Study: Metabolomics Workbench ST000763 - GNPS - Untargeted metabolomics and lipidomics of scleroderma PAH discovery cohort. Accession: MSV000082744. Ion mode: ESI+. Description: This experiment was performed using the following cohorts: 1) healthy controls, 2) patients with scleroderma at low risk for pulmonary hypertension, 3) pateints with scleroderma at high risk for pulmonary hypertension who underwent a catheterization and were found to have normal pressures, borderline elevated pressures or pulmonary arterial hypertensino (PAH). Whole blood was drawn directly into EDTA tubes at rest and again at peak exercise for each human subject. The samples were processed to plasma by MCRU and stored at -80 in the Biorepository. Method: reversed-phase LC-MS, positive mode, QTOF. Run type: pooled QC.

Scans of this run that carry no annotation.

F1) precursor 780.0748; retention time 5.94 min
184.0724, 1000
595.4628, 44
596.4702, 166
720.4636, 118

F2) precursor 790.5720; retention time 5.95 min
184.0731, 330
341.3068, 27
369.3514, 1000
404.3892, 411
546.5214, 26
604.5374, 36
605.5392, 182
607.4677, 181
627.5353, 120
628.5372, 99
649.5069, 54
703.5685, 51
707.5452, 50
731.4603, 180
732.5405, 27
732.6104, 23
747.0224, 46
751.5754, 46
752.5825, 24
763.4449, 75
764.4633, 61
783.5697, 25

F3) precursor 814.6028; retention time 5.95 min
184.0736, 146
627.5389, 55
628.5353, 88
629.5419, 422
673.5181, 27
756.5535, 1000

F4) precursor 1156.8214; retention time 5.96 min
184.0712, 19
568.5067, 22
692.5014, 50
693.5006, 26
720.4565, 22
725.5505, 84
726.5613, 62
728.5208, 42
729.5999, 28
751.5706, 245
752.5753, 192
753.5775, 61
766.5303, 19
778.5400, 139
779.5364, 106
780.5377, 37
782.5678, 38
804.5437, 169
805.5452, 107
806.5507, 34
828.5485, 25
1156.8237, 1000

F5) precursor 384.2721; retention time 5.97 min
86.0991, 14
93.0643, 25
104.1067, 28
136.9261, 13
162.9473, 163
193.0862, 20
222.0158, 62
255.1200, 6
262.2514, 125
262.2690, 36
264.2699, 6
285.1445, 19
288.9286, 50
345.7380, 7
375.2655, 217
375.2868, 18
384.2733, 1000

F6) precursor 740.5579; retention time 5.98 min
184.0726, 165
568.5046, 12
599.5021, 443
681.4989, 11
728.5130, 11
729.5862, 21
740.5504, 1000

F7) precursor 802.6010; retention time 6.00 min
184.0731, 224
219.1734, 296
220.1774, 115
619.4666, 399
743.4559, 433
744.5479, 1000
785.5153, 28
785.5438, 37
799.9835, 21

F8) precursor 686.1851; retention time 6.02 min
207.0300, 53
223.0620, 123
267.0000, 102
281.0523, 282
297.0805, 141
341.0175, 45
355.0704, 854
371.1024, 547
373.0769, 57
429.0903, 152
447.1020, 42
669.1605, 30
686.1809, 1000

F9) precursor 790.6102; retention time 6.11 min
184.0733, 442
605.5402, 66
649.5192, 75
732.5499, 1000

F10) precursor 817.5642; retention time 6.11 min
184.0734, 267
185.0771, 24
550.3336, 25
645.4857, 152
759.5710, 55
769.4730, 158
806.5667, 1000
807.5707, 77
808.5734, 95
809.5836, 48
810.5879, 42

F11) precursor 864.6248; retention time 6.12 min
184.0734, 110
806.5671, 1000
864.6185, 184

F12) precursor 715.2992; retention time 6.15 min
124.9973, 38
184.0688, 309
184.0789, 206
574.4834, 1000

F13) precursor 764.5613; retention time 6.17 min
184.0733, 49
579.5342, 134
623.5028, 1000

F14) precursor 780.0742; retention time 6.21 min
184.0732, 411
185.0754, 52
597.4882, 52
721.4776, 60
758.5688, 628
759.5723, 1000
760.5753, 436

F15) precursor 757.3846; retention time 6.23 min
184.0737, 1000
185.0741, 94
496.3483, 48
520.3347, 41

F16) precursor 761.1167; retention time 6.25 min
86.0980, 21
125.0002, 47
184.0736, 1000
185.0766, 295
186.0777, 126

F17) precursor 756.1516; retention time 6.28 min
184.0725, 1000
185.0749, 46
731.6088, 35

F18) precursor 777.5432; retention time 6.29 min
184.0728, 29
419.2481, 7
443.2593, 6
478.3271, 93
490.2869, 7
502.3269, 109
575.5029, 44
592.5345, 9
637.4232, 9
649.4187, 42
664.2506, 7
664.2746, 6
737.4413, 15
748.0157, 5
758.5757, 15
772.5162, 7
775.0516, 7
777.5420, 1000

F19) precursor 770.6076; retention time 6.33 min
184.0728, 142
579.5327, 151
580.5365, 207
581.5406, 1000
753.5502, 106

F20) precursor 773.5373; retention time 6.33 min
184.0735, 119
185.0695, 8
186.0800, 9
195.0020, 76
198.0891, 18
383.2566, 8
388.2559, 10
389.2717, 10
579.5267, 32
579.5433, 12
581.5373, 13
582.5316, 15
582.5706, 10
583.5468, 12
584.5510, 14
601.5090, 15
746.5704, 22
756.5490, 7
758.5648, 17
762.5081, 20
770.5618, 18
773.5403, 1000

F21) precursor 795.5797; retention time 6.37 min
184.0731, 253
502.3205, 24
579.5326, 176
601.5181, 35
605.5476, 57
606.5529, 326
623.5001, 114
626.5067, 30
654.5471, 96
747.4935, 156
758.5704, 24
759.5795, 28
778.5608, 60
780.5475, 19
782.5553, 24
783.5704, 33
784.5850, 835
785.5838, 30
785.6068, 40
786.5839, 34
788.5975, 19
795.5753, 1000

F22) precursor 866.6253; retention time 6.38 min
184.0721, 113
783.5742, 22
808.5859, 1000

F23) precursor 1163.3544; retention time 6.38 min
184.0716, 88
758.5687, 679
759.5676, 128
759.6028, 31
760.5576, 21
782.5573, 60
782.5798, 26
783.5694, 43
784.5197, 29
784.5835, 1000
785.5917, 82
786.5773, 31
807.5547, 21
808.5698, 48
809.5810, 74
820.5739, 21

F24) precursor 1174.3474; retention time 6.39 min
184.0711, 80
721.4800, 75
746.5480, 89
746.5787, 93
747.4910, 105
758.5685, 376
759.5749, 77
760.5771, 68
780.5527, 471
781.5464, 98
782.5364, 103
782.5702, 64
783.5845, 39
784.5806, 1000
785.5782, 49
785.6185, 44
798.5793, 89
805.5464, 40
806.5641, 927
807.5707, 50
808.5800, 136
1174.3466, 671

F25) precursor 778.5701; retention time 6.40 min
184.0729, 103
579.5349, 62
606.5593, 19
637.5175, 439
778.5692, 1000

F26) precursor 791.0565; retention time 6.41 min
86.0977, 23
125.0002, 32
184.0734, 1000
185.0768, 20
550.3289, 40
605.5483, 361
606.5529, 97
649.5155, 129
650.5268, 66
791.0505, 226

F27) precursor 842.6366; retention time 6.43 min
184.0726, 120
784.5842, 1000
842.6331, 264

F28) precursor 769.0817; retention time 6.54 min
125.0009, 33
184.0735, 1000
185.0771, 157
186.0773, 59
579.5339, 47
580.5441, 21
623.4913, 22
627.5252, 54
731.6163, 50
734.5692, 24
735.5760, 49
753.5845, 81

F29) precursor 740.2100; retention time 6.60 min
313.2682, 145
599.4736, 50
599.5038, 1000
681.4880, 178

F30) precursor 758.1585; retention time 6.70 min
124.9997, 24
184.0734, 1000
756.1478, 21

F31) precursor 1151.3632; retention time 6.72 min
184.0723, 87
599.5035, 53
723.4851, 50
723.5109, 20
760.5865, 838
761.5853, 30
781.5699, 23
782.5667, 1000
783.5746, 77
1151.3588, 533

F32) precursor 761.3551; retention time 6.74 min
86.0983, 26
125.0005, 60
184.0730, 1000
185.0761, 340
759.1530, 84

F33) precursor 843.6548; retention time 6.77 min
184.0728, 191
658.5865, 43
760.5841, 1000
784.5287, 61
785.5874, 96
834.6009, 251
835.6005, 216

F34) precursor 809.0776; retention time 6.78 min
86.0978, 26
125.0003, 31
146.9839, 34
184.0729, 1000
185.0795, 28
603.5287, 54
625.5167, 208
626.5273, 25
749.5112, 253
750.5065, 46
760.5634, 28
761.5999, 37
782.5604, 25
784.5883, 41
786.5830, 42
786.6118, 21
786.6332, 22
787.6022, 52
788.5922, 43
789.6223, 25
797.5115, 25
809.0800, 101

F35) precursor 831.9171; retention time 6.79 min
125.0079, 21
184.0740, 745
185.0690, 55
185.0810, 21
186.0811, 41
526.3442, 43
648.5701, 249
649.4979, 60
649.5281, 24
689.4597, 32
772.5457, 89
772.5676, 26
772.6002, 43
773.4905, 52
773.5226, 43
786.6102, 124
810.6050, 1000
811.6092, 744
811.6532, 41
812.6132, 270

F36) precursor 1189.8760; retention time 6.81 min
184.0786, 65
760.5833, 331
761.5778, 37
782.5652, 322
782.6139, 52
783.5583, 197
786.5863, 122
786.6227, 105
787.5835, 35
787.6013, 87
787.6264, 105
788.5854, 29
808.5564, 35
808.5909, 365
809.5681, 141
809.6002, 53
810.5795, 418
810.6226, 35
811.6002, 248
832.5710, 179
833.5739, 430
1189.8844, 1000

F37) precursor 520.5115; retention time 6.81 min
236.2374, 202
252.2639, 35
264.2668, 524
282.2788, 74
520.5151, 1000

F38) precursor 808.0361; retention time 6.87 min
184.0734, 578
185.0755, 49
506.3683, 32
603.5256, 63
625.5152, 147
749.5017, 107
786.5986, 691
787.6088, 1000
788.6047, 428

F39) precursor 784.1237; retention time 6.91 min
125.0003, 31
184.0727, 1000
185.0758, 62
758.5825, 29

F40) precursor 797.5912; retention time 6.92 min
184.0733, 1000
185.0766, 111
625.5165, 75
628.5411, 28
749.5112, 96
786.5999, 650
787.6063, 49

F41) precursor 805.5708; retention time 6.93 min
184.0711, 47
185.0781, 7
502.2537, 7
502.3313, 100
504.3116, 6
506.3626, 63
603.5193, 23
603.5448, 16
622.5407, 7
663.4406, 45
665.4258, 6
665.4507, 6
718.5707, 12
746.4861, 6
746.5311, 15
765.4664, 12
765.4987, 6
786.6064, 9
786.6245, 6
805.5719, 1000

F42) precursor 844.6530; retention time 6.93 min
184.0731, 128
786.5995, 1000
844.6451, 285

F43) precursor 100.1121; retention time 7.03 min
53.0418, 39
55.0579, 1000
83.0881, 765
100.1147, 859

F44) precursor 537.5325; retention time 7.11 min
147.0631, 19
252.2644, 34
253.2674, 17
255.2738, 25
264.2658, 47
265.2714, 211
266.2718, 119
267.2707, 17
267.2809, 30
281.2955, 116
282.2809, 298
299.2954, 46
507.5287, 24
519.5129, 24
537.5401, 1000

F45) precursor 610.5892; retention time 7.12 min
59.0637, 184
252.2599, 24
264.2670, 12
264.2808, 12
310.2349, 27
311.2570, 41
312.2567, 10
312.2725, 14
313.2580, 75
338.2812, 51
339.2811, 64
340.2898, 14
369.3445, 22
500.4628, 34
552.5476, 27
575.4925, 259
592.5728, 42
593.4951, 37
610.5892, 1000

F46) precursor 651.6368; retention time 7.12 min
252.2666, 31
264.2687, 281
282.2773, 54
504.5120, 38
516.5182, 90
534.5210, 1000
552.5344, 351
651.6384, 221

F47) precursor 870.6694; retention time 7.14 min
184.0730, 103
812.6166, 1000
870.6649, 282

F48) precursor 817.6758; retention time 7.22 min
124.9999, 5
184.0727, 185
185.0737, 7
465.3460, 22
634.6089, 6
655.6049, 9
758.5037, 17
758.5312, 7
758.6014, 28
759.5773, 48
759.6359, 189
760.5800, 9
761.5925, 74
799.6643, 14
817.6718, 1000

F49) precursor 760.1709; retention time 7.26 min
184.0733, 1000
185.0767, 47

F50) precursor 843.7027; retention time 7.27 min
184.0724, 182
681.6262, 30
760.5854, 32
785.6509, 1000
785.7027, 26
843.6956, 234

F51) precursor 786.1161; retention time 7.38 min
124.9994, 33
184.0725, 1000
767.6435, 31

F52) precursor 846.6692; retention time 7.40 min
184.0732, 127
788.6160, 1000

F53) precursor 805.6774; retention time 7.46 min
184.0733, 200
185.0798, 6
387.2880, 5
414.3109, 7
590.5872, 10
612.5760, 6
616.6036, 6
622.6077, 7
664.5775, 14
746.6064, 19
747.6102, 13
747.6351, 6
773.6348, 6
773.6599, 11
774.6704, 7
788.5983, 13
789.6261, 9
795.6246, 15
796.6440, 13
799.6669, 12
800.6758, 16
805.6734, 1000

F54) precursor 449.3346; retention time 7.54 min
59.0616, 146
84.0767, 24
162.9480, 90
222.0264, 53
250.2516, 21
262.2577, 72
410.3073, 140
419.3133, 1000
419.8195, 91
449.3354, 211

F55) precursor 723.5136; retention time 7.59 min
59.0641, 37
495.2646, 51
551.3298, 110
582.5310, 17
607.3876, 136
641.5101, 74
663.4498, 787
664.4609, 20
723.5120, 1000

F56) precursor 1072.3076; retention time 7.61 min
221.0877, 12
223.0619, 8
266.9941, 8
281.0494, 32
297.0843, 13
324.9922, 6
341.0159, 50
355.0705, 143
371.1031, 156
429.0874, 123
445.1179, 116
503.1056, 47
519.1340, 9
519.1578, 8
577.1179, 16
799.1974, 10
815.1849, 10
1037.2334, 39
1037.2681, 62
1037.3226, 6
1068.8888, 6
1072.3044, 1000

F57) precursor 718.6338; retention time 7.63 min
83.0888, 12
100.1125, 257
184.0721, 98
320.2006, 13
577.5155, 25
577.5560, 10
603.5242, 7
603.5455, 9
611.2499, 12
658.4579, 12
658.4849, 27
718.6303, 1000

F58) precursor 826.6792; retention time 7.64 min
184.0725, 979
185.0768, 163
186.0794, 47
264.2665, 153
616.6049, 50
628.5984, 329
630.6228, 56
646.6112, 468
664.6153, 47
767.5509, 104
783.5255, 54
808.6637, 1000

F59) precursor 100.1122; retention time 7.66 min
53.0414, 26
55.0574, 1000
58.0686, 21
83.0872, 831
100.1140, 956

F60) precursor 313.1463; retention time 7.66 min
65.0388, 38
91.0566, 773
149.0232, 1000
205.0880, 331

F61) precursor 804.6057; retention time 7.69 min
184.0744, 116
322.3481, 24
335.3298, 60
385.2729, 1000
420.3228, 503
494.3497, 27
508.2853, 79
663.5721, 298
745.4883, 26
746.5978, 30
786.5848, 46
787.6665, 29
793.6754, 25

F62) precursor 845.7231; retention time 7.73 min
184.0726, 195
787.5947, 20
787.6662, 1000
845.7170, 235

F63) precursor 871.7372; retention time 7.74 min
184.0730, 167
813.6831, 1000
871.7344, 136
